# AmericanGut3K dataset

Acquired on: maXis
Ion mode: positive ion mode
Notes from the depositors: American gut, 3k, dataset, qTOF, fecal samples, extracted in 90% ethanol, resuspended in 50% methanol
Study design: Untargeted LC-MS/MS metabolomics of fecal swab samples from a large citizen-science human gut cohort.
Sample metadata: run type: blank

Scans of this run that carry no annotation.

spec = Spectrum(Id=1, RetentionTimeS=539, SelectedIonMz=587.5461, ms2=[(150.049, 302), (170.966, 312), (176.144, 322), (254.920, 497), (414.999, 371), (455.991, 644), (557.935, 341), (558.016, 1376), (586.046, 4302), (587.551, 10000)])

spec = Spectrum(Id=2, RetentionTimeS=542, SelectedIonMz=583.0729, ms2=[(108.079, 4258), (117.089, 6636), (140.065, 4258), (207.057, 4355), (235.160, 4355), (282.281, 7920), (283.287, 4355), (558.014, 10000), (566.394, 4456), (581.514, 6831)])

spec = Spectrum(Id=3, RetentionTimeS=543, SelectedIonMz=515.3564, ms2=[(137.100, 1335), (168.913, 822), (203.112, 1472), (289.874, 891), (373.087, 925), (425.102, 856), (458.273, 788), (512.498, 2020), (513.380, 1644), (515.351, 10000)])

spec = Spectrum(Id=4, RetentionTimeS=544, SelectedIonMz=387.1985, ms2=[(98.984, 934), (177.111, 604), (225.047, 961), (245.121, 549), (301.917, 934), (337.020, 851), (364.950, 549), (385.256, 2527), (385.341, 659), (387.197, 10000)])

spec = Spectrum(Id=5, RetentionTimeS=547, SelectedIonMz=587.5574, ms2=[(117.091, 2938), (145.964, 2500), (156.034, 2313), (175.133, 3688), (349.967, 2438), (475.173, 4250), (475.979, 2625), (558.015, 10000), (584.976, 2500), (586.038, 5877)])

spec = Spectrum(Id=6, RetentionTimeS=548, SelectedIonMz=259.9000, ms2=[(90.977, 6526), (177.117, 4487), (184.060, 4897), (204.880, 4487), (240.890, 5304), (242.835, 5098), (249.911, 5098), (253.884, 4897), (255.912, 5918), (258.240, 10000)])

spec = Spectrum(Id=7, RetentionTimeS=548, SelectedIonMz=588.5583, ms2=[(117.094, 2397), (310.309, 1096), (352.969, 913), (371.970, 1027), (446.655, 799), (455.983, 1187), (475.989, 1301), (558.021, 3950), (586.042, 4589), (588.552, 10000)])

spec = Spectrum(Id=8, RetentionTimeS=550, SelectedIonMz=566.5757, ms2=[(281.297, 1312), (282.280, 10000), (283.283, 2039), (299.305, 1794), (300.312, 551), (309.328, 1448), (310.311, 9199), (311.314, 2031), (327.338, 2325), (566.570, 3054)])

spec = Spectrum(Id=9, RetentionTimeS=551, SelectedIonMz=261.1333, ms2=[(80.950, 1150), (200.868, 607), (216.911, 958), (219.888, 1246), (231.899, 958), (237.881, 1022), (241.886, 703), (249.914, 862), (253.916, 767), (261.132, 10000)])

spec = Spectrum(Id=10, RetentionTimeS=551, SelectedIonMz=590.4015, ms2=[(87.045, 650), (175.133, 837), (310.312, 1531), (467.825, 540), (559.005, 540), (587.405, 551), (587.547, 10000), (588.392, 1256), (588.553, 5596), (590.405, 1906)])

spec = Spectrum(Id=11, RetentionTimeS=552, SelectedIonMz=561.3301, ms2=[(281.298, 1863), (282.279, 10000), (299.306, 1383), (309.331, 1434), (310.311, 7402), (327.341, 1914), (457.270, 458), (559.378, 4875), (559.524, 582), (561.326, 2227)])

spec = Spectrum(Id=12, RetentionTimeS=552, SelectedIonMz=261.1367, ms2=[(99.081, 5945), (147.119, 6214), (173.094, 7025), (190.871, 7567), (209.880, 5676), (218.871, 5945), (236.880, 5945), (237.878, 10000), (254.894, 4324)])

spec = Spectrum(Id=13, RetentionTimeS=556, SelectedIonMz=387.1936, ms2=[(89.062, 848), (139.038, 797), (175.009, 823), (203.099, 668), (283.157, 1054), (341.196, 1799), (366.084, 643), (385.258, 2725), (385.292, 1543), (387.198, 10000)])

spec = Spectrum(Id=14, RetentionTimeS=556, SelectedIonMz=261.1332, ms2=[(174.879, 723), (208.830, 994), (213.886, 632), (218.861, 723), (220.079, 783), (238.886, 723), (243.860, 693), (261.130, 10000)])

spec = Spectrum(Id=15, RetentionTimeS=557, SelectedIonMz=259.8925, ms2=[(129.045, 3333), (147.045, 2856), (165.984, 3096), (178.917, 3333), (187.969, 3928), (190.875, 3096), (201.129, 3452), (221.932, 4524), (233.910, 3452), (236.876, 10000)])

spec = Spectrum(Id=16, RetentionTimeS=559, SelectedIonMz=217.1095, ms2=[(89.060, 7497), (162.097, 8053), (163.141, 10000), (170.997, 5833), (192.969, 10000), (202.121, 9719)])

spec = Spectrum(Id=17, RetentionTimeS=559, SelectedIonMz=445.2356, ms2=[(115.078, 1839), (196.913, 1379), (223.064, 1609), (245.085, 1667), (259.134, 1955), (277.028, 1552), (292.856, 1322), (341.193, 1379), (399.234, 1379), (443.336, 10000)])

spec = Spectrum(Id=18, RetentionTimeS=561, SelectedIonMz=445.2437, ms2=[(87.028, 767), (118.088, 931), (149.099, 630), (242.872, 850), (347.031, 767), (361.827, 1343), (399.198, 767), (399.238, 2905), (443.334, 5317), (445.239, 10000)])

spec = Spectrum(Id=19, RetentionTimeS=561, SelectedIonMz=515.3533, ms2=[(256.267, 707), (283.258, 788), (284.269, 625), (295.185, 842), (300.771, 625), (359.182, 679), (370.984, 679), (512.850, 897), (513.349, 652), (515.357, 10000)])

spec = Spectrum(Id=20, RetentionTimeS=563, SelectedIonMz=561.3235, ms2=[(281.293, 1522), (282.279, 6040), (299.307, 2849), (310.312, 6113), (327.333, 2053), (515.323, 4226), (559.384, 10000), (559.525, 1377), (559.605, 1087), (561.324, 8091)])

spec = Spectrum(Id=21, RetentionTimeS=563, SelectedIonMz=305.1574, ms2=[(133.103, 745), (205.994, 1087), (218.140, 994), (226.108, 1025), (240.107, 683), (250.922, 870), (266.158, 931), (293.204, 839), (303.138, 714), (305.156, 10000)])

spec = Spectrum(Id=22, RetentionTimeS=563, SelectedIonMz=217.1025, ms2=[(143.912, 1168), (153.994, 712), (157.958, 912), (177.148, 541), (189.027, 598), (217.105, 10000)])

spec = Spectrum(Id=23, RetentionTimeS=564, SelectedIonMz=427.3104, ms2=[(77.040, 607), (91.058, 496), (183.837, 956), (277.202, 441), (337.123, 460), (368.171, 441), (389.035, 588), (425.214, 515), (425.280, 809), (427.307, 10000)])

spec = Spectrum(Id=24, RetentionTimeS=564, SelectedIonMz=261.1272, ms2=[(82.073, 796), (131.974, 647), (200.871, 870), (217.038, 796), (220.874, 1144), (234.894, 622), (236.873, 771), (241.886, 895), (242.879, 622), (261.130, 10000)])

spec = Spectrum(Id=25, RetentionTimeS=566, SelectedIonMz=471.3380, ms2=[(137.092, 7503), (212.010, 8058), (249.908, 6390), (296.110, 8336), (306.806, 8336), (318.790, 7503), (338.190, 8336), (354.299, 10000), (426.340, 9445), (468.221, 7226)])

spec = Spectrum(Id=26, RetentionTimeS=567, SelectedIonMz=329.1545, ms2=[(209.052, 850), (232.875, 850), (283.164, 1405), (283.834, 1405), (293.181, 980), (295.693, 948), (302.676, 850), (310.302, 1438), (327.258, 850), (329.156, 10000)])

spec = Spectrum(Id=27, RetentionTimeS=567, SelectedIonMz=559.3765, ms2=[(87.042, 1710), (104.996, 1000), (190.903, 1526), (225.042, 921), (313.288, 1053), (515.329, 1079), (551.379, 1000), (556.403, 1000), (557.400, 1158), (559.378, 10000)])

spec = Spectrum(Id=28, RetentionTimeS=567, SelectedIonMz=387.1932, ms2=[(82.942, 2158), (95.086, 1871), (104.994, 1798), (109.066, 2015), (212.995, 3093), (343.050, 1583), (367.272, 2446), (371.159, 1727), (385.114, 1942), (385.255, 10000)])

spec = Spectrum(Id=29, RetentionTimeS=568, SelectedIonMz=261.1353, ms2=[(121.967, 683), (124.085, 601), (172.908, 629), (200.868, 656), (202.128, 820), (210.927, 683), (232.894, 656), (236.890, 1011), (244.085, 656), (261.133, 10000)])

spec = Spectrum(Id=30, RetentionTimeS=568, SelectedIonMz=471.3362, ms2=[(88.052, 7950), (190.947, 6667), (203.088, 6154), (242.857, 10000), (310.283, 7179), (349.123, 9742), (398.215, 6921), (403.248, 5383), (468.308, 7437), (468.335, 5896)])

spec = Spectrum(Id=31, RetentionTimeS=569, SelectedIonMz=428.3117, ms2=[(111.081, 6096), (123.003, 10000), (149.017, 7074), (184.891, 6585), (190.908, 6341), (327.146, 8540), (329.296, 7074), (339.224, 6830), (382.314, 7807), (426.280, 9022)])

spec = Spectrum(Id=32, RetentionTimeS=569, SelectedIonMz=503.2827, ms2=[(160.017, 664), (165.011, 750), (213.044, 750), (322.175, 557), (399.235, 1221), (455.285, 578), (457.284, 1006), (458.286, 664), (501.338, 900), (503.280, 10000)])

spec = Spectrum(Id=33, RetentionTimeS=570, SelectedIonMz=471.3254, ms2=[(133.087, 401), (207.104, 674), (337.295, 437), (363.157, 419), (365.968, 382), (382.289, 382), (425.182, 528), (469.205, 783), (469.367, 474), (471.329, 10000)])

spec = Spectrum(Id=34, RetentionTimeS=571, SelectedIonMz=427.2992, ms2=[(90.976, 626), (177.090, 583), (186.044, 864), (188.860, 605), (307.118, 432), (315.267, 432), (317.059, 475), (336.310, 562), (405.987, 410), (427.304, 10000)])

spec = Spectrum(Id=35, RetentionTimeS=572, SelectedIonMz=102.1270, ms2=[(101.069, 1103), (102.092, 1228), (102.127, 10000)])

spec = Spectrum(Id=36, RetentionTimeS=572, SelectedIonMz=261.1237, ms2=[(80.946, 8530), (124.086, 5298), (128.058, 6177), (136.074, 6177), (192.897, 10000), (226.892, 5298), (245.152, 8237), (250.917, 8237), (256.969, 8237), (259.116, 6767)])

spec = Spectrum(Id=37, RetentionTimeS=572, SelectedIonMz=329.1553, ms2=[(117.033, 975), (201.115, 724), (251.083, 696), (262.889, 557), (268.269, 668), (283.145, 947), (286.984, 641), (295.190, 975), (327.305, 613), (329.156, 10000)])

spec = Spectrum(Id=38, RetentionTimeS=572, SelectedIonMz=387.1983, ms2=[(87.042, 660), (97.103, 717), (181.160, 585), (226.179, 547), (341.191, 736), (341.215, 736), (385.255, 3057), (385.291, 792), (385.338, 528), (387.197, 10000)])

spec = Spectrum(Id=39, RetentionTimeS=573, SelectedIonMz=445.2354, ms2=[(89.058, 932), (107.968, 1040), (184.887, 1219), (213.072, 1183), (228.205, 1290), (278.201, 1004), (340.933, 1075), (399.230, 2186), (443.198, 1290), (443.336, 10000)])

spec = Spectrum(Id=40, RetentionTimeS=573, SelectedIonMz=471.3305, ms2=[(101.070, 647), (124.084, 696), (134.034, 721), (219.873, 945), (267.880, 846), (306.992, 647), (370.358, 821), (402.797, 846), (425.270, 796), (471.331, 10000)])

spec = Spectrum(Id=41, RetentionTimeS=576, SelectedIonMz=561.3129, ms2=[(158.969, 1140), (281.305, 743), (282.279, 3713), (283.288, 933), (299.314, 725), (310.314, 1624), (515.320, 1365), (529.119, 656), (559.381, 10000), (559.518, 3298)])

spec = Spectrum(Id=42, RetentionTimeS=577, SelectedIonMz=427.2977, ms2=[(90.978, 4220), (190.896, 4064), (203.124, 4376), (216.214, 10000), (227.144, 4376), (342.881, 4376), (367.991, 3906), (383.273, 7347), (404.853, 3750), (425.286, 5000)])

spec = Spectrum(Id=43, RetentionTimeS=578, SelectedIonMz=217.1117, ms2=[(116.149, 7319), (201.071, 5856), (202.130, 10000)])

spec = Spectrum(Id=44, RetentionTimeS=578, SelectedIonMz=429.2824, ms2=[(141.957, 555), (146.100, 555), (168.030, 684), (283.160, 748), (322.971, 577), (352.772, 598), (362.923, 790), (427.151, 726), (427.307, 10000), (429.284, 3057)])

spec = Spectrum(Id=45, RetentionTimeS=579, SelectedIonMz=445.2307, ms2=[(107.968, 1579), (133.974, 1814), (341.007, 1638), (367.695, 1755), (399.225, 2749), (401.791, 1463), (403.304, 1463), (432.047, 1463), (443.293, 5790), (443.336, 10000)])

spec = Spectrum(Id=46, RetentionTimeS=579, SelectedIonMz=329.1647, ms2=[(124.086, 6250), (166.094, 8250), (212.027, 7250), (215.151, 8250), (282.283, 6750), (284.150, 7000), (284.912, 8500), (327.215, 8250), (327.373, 7250), (327.396, 10000)])

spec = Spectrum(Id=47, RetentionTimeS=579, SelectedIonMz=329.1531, ms2=[(90.978, 1129), (98.982, 903), (115.910, 968), (125.095, 645), (133.083, 936), (204.986, 1000), (253.909, 839), (303.924, 774), (327.210, 871), (329.154, 10000)])

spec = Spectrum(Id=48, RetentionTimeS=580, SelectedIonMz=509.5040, ms2=[(80.950, 2258), (253.263, 2644), (254.246, 7583), (255.248, 2225), (271.278, 1516), (282.277, 6128), (283.285, 2323), (507.298, 1936), (507.335, 1646), (509.508, 10000)])

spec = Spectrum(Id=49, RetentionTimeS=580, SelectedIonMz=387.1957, ms2=[(119.088, 484), (216.098, 623), (325.157, 450), (329.134, 588), (341.195, 1869), (374.258, 467), (385.255, 1090), (385.291, 1713), (385.353, 502), (387.199, 10000)])

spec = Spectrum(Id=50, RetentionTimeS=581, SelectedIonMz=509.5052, ms2=[(226.165, 795), (253.265, 2576), (254.248, 8203), (271.277, 2159), (282.279, 7085), (283.284, 928), (299.310, 1572), (465.388, 1155), (493.370, 833), (509.507, 10000)])

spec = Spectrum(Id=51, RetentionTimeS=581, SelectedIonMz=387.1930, ms2=[(95.090, 673), (125.026, 538), (141.067, 374), (190.897, 374), (216.931, 523), (341.205, 703), (385.216, 418), (385.254, 1659), (385.310, 478), (387.198, 10000)])

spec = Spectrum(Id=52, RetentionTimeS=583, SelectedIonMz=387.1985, ms2=[(90.976, 549), (98.983, 598), (186.132, 748), (261.906, 673), (341.187, 972), (342.208, 673), (344.668, 873), (385.183, 623), (385.254, 7554), (387.199, 10000)])

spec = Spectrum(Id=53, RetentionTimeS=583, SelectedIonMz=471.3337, ms2=[(80.946, 594), (135.120, 614), (157.072, 693), (165.119, 594), (215.094, 970), (427.778, 614), (468.995, 851), (469.332, 872), (469.368, 792), (471.331, 10000)])

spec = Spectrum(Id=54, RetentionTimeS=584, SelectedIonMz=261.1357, ms2=[(113.962, 3871), (119.089, 4194), (145.107, 5165), (154.031, 6937), (210.901, 2743), (233.913, 10000), (236.873, 3065), (241.885, 3711), (243.857, 3549)])

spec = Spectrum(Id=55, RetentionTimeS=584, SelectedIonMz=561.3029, ms2=[(89.059, 687), (90.977, 917), (282.282, 2333), (310.313, 2104), (493.212, 709), (514.929, 687), (515.322, 854), (558.397, 750), (559.381, 10000), (559.519, 5771)])

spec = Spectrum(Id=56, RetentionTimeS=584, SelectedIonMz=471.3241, ms2=[(97.065, 471), (118.972, 388), (165.129, 637), (226.849, 457), (295.130, 360), (303.126, 471), (387.158, 609), (468.311, 416), (469.215, 776), (471.327, 10000)])

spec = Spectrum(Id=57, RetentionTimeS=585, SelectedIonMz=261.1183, ms2=[(90.974, 10000), (116.972, 5580), (216.141, 6973), (218.872, 6973), (227.895, 6508), (234.918, 5115), (241.884, 4417), (247.890, 5348), (249.910, 5813), (250.914, 3952)])

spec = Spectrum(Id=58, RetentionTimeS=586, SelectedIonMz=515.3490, ms2=[(87.043, 876), (166.101, 791), (178.009, 904), (181.960, 1243), (313.174, 932), (371.249, 791), (388.693, 847), (471.198, 791), (513.393, 876), (515.350, 10000)])

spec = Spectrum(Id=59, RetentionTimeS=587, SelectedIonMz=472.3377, ms2=[(90.978, 1842), (107.966, 3026), (162.907, 1711), (210.984, 2172), (233.111, 2697), (270.813, 2303), (278.978, 1973), (413.939, 1776), (470.203, 2106), (472.335, 10000)])

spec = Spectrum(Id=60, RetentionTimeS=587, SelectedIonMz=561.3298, ms2=[(263.108, 559), (282.279, 1080), (310.312, 2496), (337.177, 633), (458.278, 894), (469.303, 577), (515.326, 782), (559.272, 689), (559.380, 10000), (559.516, 4600)])

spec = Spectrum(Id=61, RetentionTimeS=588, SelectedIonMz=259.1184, ms2=[(90.976, 10000), (146.959, 2474), (174.877, 2166), (184.077, 3093), (190.873, 3608), (208.882, 2268), (224.901, 2166), (232.895, 3093), (249.911, 3196), (254.897, 2474)])

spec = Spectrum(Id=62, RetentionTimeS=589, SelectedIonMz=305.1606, ms2=[(88.999, 455), (107.959, 772), (160.019, 693), (212.855, 475), (216.979, 515), (285.298, 495), (289.042, 574), (303.141, 1129), (303.182, 475), (305.158, 10000)])

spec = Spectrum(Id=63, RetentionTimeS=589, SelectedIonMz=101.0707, ms2=[(100.074, 3594), (100.946, 1437), (101.071, 10000)])

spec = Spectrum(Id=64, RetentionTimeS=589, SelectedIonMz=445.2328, ms2=[(80.937, 1306), (133.971, 1350), (140.972, 1936), (207.766, 1350), (337.179, 1756), (341.198, 1396), (375.048, 1441), (379.035, 1350), (399.245, 2477), (443.327, 10000)])

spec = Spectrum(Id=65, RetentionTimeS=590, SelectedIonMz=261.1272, ms2=[(90.979, 720), (121.987, 745), (204.081, 540), (208.887, 591), (228.896, 617), (229.887, 720), (242.145, 643), (242.889, 617), (251.128, 1234), (261.130, 10000)])

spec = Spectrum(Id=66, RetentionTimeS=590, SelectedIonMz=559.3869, ms2=[(87.042, 1726), (145.094, 756), (352.810, 851), (469.317, 1205), (493.029, 851), (510.500, 756), (513.128, 780), (523.326, 945), (556.364, 1182), (559.382, 10000)])

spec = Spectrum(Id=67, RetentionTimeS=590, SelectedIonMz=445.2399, ms2=[(184.083, 473), (195.073, 581), (259.912, 581), (283.707, 688), (330.993, 688), (341.189, 602), (443.262, 1097), (443.305, 1785), (443.333, 3269), (445.243, 10000)])

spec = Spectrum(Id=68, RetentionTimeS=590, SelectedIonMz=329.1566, ms2=[(90.979, 1060), (112.948, 499), (143.082, 520), (150.975, 561), (205.111, 645), (265.252, 665), (286.862, 540), (327.211, 894), (327.380, 520), (329.160, 10000)])

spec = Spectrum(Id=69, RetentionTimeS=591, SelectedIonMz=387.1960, ms2=[(159.119, 554), (164.919, 510), (226.059, 466), (248.944, 732), (254.027, 576), (269.110, 865), (341.191, 1907), (346.241, 466), (385.255, 5566), (387.197, 10000)])

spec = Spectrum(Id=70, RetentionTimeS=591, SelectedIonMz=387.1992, ms2=[(90.979, 776), (220.935, 438), (299.067, 400), (335.999, 425), (341.190, 626), (346.972, 450), (347.170, 463), (378.013, 538), (385.258, 2590), (387.197, 10000)])

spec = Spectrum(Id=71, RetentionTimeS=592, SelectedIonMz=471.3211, ms2=[(138.049, 5959), (147.063, 5745), (163.148, 6600), (228.077, 4896), (257.185, 6173), (268.824, 9155), (270.984, 5745), (297.982, 7664), (323.005, 10000), (469.276, 5109)])

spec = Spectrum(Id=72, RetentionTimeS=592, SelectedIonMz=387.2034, ms2=[(184.055, 393), (208.926, 475), (220.969, 458), (267.210, 409), (267.796, 524), (341.183, 589), (357.002, 458), (371.226, 687), (385.251, 2537), (387.200, 10000)])

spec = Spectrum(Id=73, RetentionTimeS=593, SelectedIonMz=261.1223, ms2=[(90.981, 10000), (91.979, 7113), (164.925, 5556), (190.874, 4448), (217.142, 6447), (218.871, 8225), (221.156, 6668), (230.875, 4669), (236.910, 6668), (245.099, 6226)])

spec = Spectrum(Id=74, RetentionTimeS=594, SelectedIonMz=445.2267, ms2=[(107.965, 2733), (217.046, 2112), (242.855, 2112), (261.112, 1988), (283.168, 2174), (337.212, 2361), (376.998, 2485), (400.255, 2608), (443.301, 6150), (443.336, 10000)])

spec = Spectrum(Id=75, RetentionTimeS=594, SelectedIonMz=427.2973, ms2=[(90.976, 1006), (132.992, 771), (147.006, 600), (247.164, 557), (301.142, 685), (306.166, 707), (339.238, 750), (425.226, 1135), (425.311, 621), (427.302, 10000)])

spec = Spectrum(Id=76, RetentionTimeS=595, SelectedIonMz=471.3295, ms2=[(87.042, 868), (197.982, 584), (264.136, 534), (282.867, 468), (299.081, 501), (306.827, 468), (387.064, 468), (425.321, 634), (468.275, 484), (471.331, 10000)])

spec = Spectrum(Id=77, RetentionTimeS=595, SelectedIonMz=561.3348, ms2=[(282.272, 875), (326.941, 798), (335.133, 973), (457.281, 875), (464.051, 681), (515.310, 1284), (516.108, 759), (559.156, 973), (559.380, 10000), (559.516, 5410)])

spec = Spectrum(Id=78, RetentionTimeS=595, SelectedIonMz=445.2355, ms2=[(107.967, 394), (115.082, 511), (143.010, 406), (271.179, 394), (319.211, 371), (399.025, 336), (399.233, 1207), (443.303, 1659), (443.335, 3352), (445.241, 10000)])

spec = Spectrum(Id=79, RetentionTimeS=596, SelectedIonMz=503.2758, ms2=[(190.909, 3708), (341.194, 3035), (436.928, 3147), (437.994, 4832), (457.285, 7865), (458.279, 3596), (462.938, 3147), (501.216, 3371), (501.301, 8654), (501.339, 10000)])

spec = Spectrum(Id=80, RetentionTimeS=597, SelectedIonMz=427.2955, ms2=[(90.977, 1920), (139.106, 501), (149.131, 415), (162.999, 415), (258.905, 630), (267.174, 516), (305.790, 387), (306.872, 415), (424.453, 415), (427.301, 10000)])

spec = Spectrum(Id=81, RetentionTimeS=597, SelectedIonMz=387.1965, ms2=[(90.976, 666), (184.885, 542), (220.049, 449), (283.153, 728), (313.155, 619), (339.338, 464), (341.195, 1703), (357.003, 464), (385.260, 2988), (387.199, 10000)])

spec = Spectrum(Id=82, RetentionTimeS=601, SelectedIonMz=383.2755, ms2=[(80.949, 463), (152.148, 482), (181.085, 482), (183.046, 500), (198.185, 518), (219.042, 444), (260.072, 574), (317.158, 648), (339.209, 482), (383.277, 10000)])

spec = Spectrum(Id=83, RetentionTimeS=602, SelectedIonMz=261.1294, ms2=[(115.964, 428), (119.931, 336), (137.058, 351), (162.105, 321), (194.119, 443), (206.085, 336), (206.867, 580), (213.892, 367), (259.142, 504), (261.133, 10000)])

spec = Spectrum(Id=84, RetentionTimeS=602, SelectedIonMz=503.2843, ms2=[(170.964, 554), (335.217, 490), (414.257, 601), (420.982, 506), (437.183, 1028), (438.193, 506), (457.279, 918), (501.276, 949), (501.338, 1440), (503.281, 10000)])

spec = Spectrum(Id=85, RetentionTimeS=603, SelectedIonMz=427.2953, ms2=[(90.976, 10000), (184.862, 3788), (218.090, 5150), (226.963, 4241), (231.085, 4544), (262.894, 3788), (262.912, 4091), (354.333, 4847), (385.123, 5303), (425.286, 7422)])

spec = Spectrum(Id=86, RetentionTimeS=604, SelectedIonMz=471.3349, ms2=[(80.948, 800), (221.128, 927), (304.983, 1327), (321.011, 695), (386.998, 695), (434.044, 779), (450.363, 737), (468.348, 632), (469.275, 927), (471.331, 10000)])

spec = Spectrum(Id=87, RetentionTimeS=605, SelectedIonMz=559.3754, ms2=[(172.978, 510), (225.037, 615), (310.309, 660), (372.982, 600), (457.278, 510), (469.690, 525), (515.311, 840), (557.361, 884), (557.506, 600), (559.379, 10000)])

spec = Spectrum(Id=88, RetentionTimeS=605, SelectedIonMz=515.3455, ms2=[(90.977, 629), (249.813, 629), (273.070, 734), (304.989, 692), (433.799, 650), (455.963, 734), (469.321, 776), (498.507, 692), (512.500, 1405), (515.351, 10000)])

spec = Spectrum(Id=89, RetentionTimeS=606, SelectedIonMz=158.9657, ms2=[(90.977, 10000), (115.978, 1487), (128.940, 496), (153.000, 1458)])

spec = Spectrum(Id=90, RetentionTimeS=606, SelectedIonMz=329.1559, ms2=[(124.083, 541), (135.000, 518), (160.911, 565), (243.087, 518), (283.148, 1153), (283.178, 870), (327.124, 612), (327.179, 588), (327.248, 518), (329.157, 10000)])

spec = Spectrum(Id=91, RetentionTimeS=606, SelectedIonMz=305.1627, ms2=[(80.945, 3418), (91.059, 10000), (152.143, 3037), (219.169, 3670), (230.186, 2279), (299.893, 5064), (303.141, 7721)])

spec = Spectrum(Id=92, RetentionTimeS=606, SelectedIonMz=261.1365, ms2=[(90.977, 817), (164.105, 505), (186.860, 1226), (189.085, 433), (190.871, 433), (218.866, 409), (233.073, 625), (246.151, 625), (261.133, 10000)])

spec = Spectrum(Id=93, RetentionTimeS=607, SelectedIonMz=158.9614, ms2=[(90.977, 10000), (91.982, 1216), (115.979, 973), (120.055, 517), (125.002, 851), (141.965, 1003), (149.986, 912), (158.962, 1793)])

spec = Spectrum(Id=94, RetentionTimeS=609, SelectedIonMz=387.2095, ms2=[(80.950, 2622), (82.945, 3155), (190.964, 1457), (322.323, 1165), (327.166, 1165), (341.194, 6459), (365.106, 1457), (371.231, 1359), (385.107, 1359), (385.256, 10000)])

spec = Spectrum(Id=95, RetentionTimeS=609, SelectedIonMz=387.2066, ms2=[(182.984, 1620), (248.093, 1203), (252.881, 1203), (266.871, 1481), (275.083, 1620), (283.156, 2359), (309.240, 1481), (385.201, 2129), (385.255, 10000), (385.299, 6153)])

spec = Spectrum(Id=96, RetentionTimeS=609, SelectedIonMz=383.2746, ms2=[(121.103, 720), (179.000, 720), (197.001, 663), (246.023, 922), (247.090, 692), (322.981, 778), (340.948, 778), (353.182, 663), (381.226, 1268), (383.277, 10000)])

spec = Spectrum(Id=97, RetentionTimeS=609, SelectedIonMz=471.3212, ms2=[(80.946, 5778), (82.945, 10000), (90.978, 9558), (118.975, 6889), (146.993, 6444), (204.968, 6444), (258.246, 5999), (274.920, 5557), (424.966, 5778), (426.248, 5557)])

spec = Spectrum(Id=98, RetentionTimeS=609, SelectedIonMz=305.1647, ms2=[(80.950, 3891), (90.976, 5927), (113.063, 4075), (133.953, 5558), (138.905, 4631), (190.866, 4815), (195.970, 4260), (226.894, 4260), (247.129, 4631), (303.142, 10000)])

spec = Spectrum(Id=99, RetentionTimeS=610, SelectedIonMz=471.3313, ms2=[(165.126, 331), (190.978, 371), (268.818, 331), (268.956, 344), (359.872, 358), (468.984, 808), (469.241, 371), (469.282, 371), (469.344, 450), (471.328, 10000)])

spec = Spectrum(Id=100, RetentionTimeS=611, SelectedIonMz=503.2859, ms2=[(168.074, 559), (226.968, 511), (326.346, 527), (438.224, 607), (457.274, 623), (458.285, 671), (458.862, 527), (499.858, 671), (501.353, 1278), (503.284, 10000)])
